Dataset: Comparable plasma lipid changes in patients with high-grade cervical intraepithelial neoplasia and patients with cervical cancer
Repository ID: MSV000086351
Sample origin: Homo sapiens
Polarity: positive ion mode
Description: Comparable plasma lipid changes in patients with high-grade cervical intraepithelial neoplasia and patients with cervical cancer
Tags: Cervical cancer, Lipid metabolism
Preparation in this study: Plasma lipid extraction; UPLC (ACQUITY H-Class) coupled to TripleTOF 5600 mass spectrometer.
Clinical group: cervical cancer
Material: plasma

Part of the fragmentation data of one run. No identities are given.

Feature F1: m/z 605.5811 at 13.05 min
intense [> 25 %] | 299.2510 / 299.2583 / 346.3334 / 346.3387 / 570.5300 / 570.5435 / 570.5570 / 605.5730 / 605.5869
moderate [5–25 %] | 299.2656 / 346.3255 / 588.5566

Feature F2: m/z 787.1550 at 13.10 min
intense [> 25 %] | 184.0692

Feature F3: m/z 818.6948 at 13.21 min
intense [> 25 %] | 760.6160 / 760.6393 / 760.6472 / 760.6588 / 818.7001

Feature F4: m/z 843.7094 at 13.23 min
intense [> 25 %] | 785.6238 / 785.6317 / 785.6436 / 785.6594 / 843.7058 / 843.7181
moderate [5–25 %] | 785.6119 / 785.6911

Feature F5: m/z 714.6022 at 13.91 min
intense [> 25 %] | 714.5956 / 714.6031
moderate [5–25 %] | 139.1139 / 369.3358 / 369.3521 / 369.3629 / 697.5886
faint [≤ 5 %] | 697.6259 / 712.3840

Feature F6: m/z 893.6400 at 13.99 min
intense [> 25 %] | 893.6286 / 893.6413
moderate [5–25 %] | 835.6597

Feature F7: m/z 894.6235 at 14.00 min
intense [> 25 %] | 894.6167 / 894.6293
moderate [5–25 %] | 816.6537 / 816.6981

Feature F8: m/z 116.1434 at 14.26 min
intense [> 25 %] | 116.1444
moderate [5–25 %] | 74.0994
faint [≤ 5 %] | 72.0846 / 74.1067

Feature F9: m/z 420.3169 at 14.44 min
intense [> 25 %] | 420.3117 / 420.3175
moderate [5–25 %] | 411.3141
faint [≤ 5 %] | 82.0311

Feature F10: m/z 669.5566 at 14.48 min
intense [> 25 %] | 369.3559 / 669.5508 / 669.5654
moderate [5–25 %] | 301.2191 / 369.3423

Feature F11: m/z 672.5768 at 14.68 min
intense [> 25 %] | 672.5695 / 672.5842
moderate [5–25 %] | 303.2231 / 304.2253 / 369.3392 / 369.3473 / 369.3527 / 370.3581

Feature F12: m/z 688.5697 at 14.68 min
intense [> 25 %] | 688.5623 / 688.5771
moderate [5–25 %] | 369.3446 / 671.5622
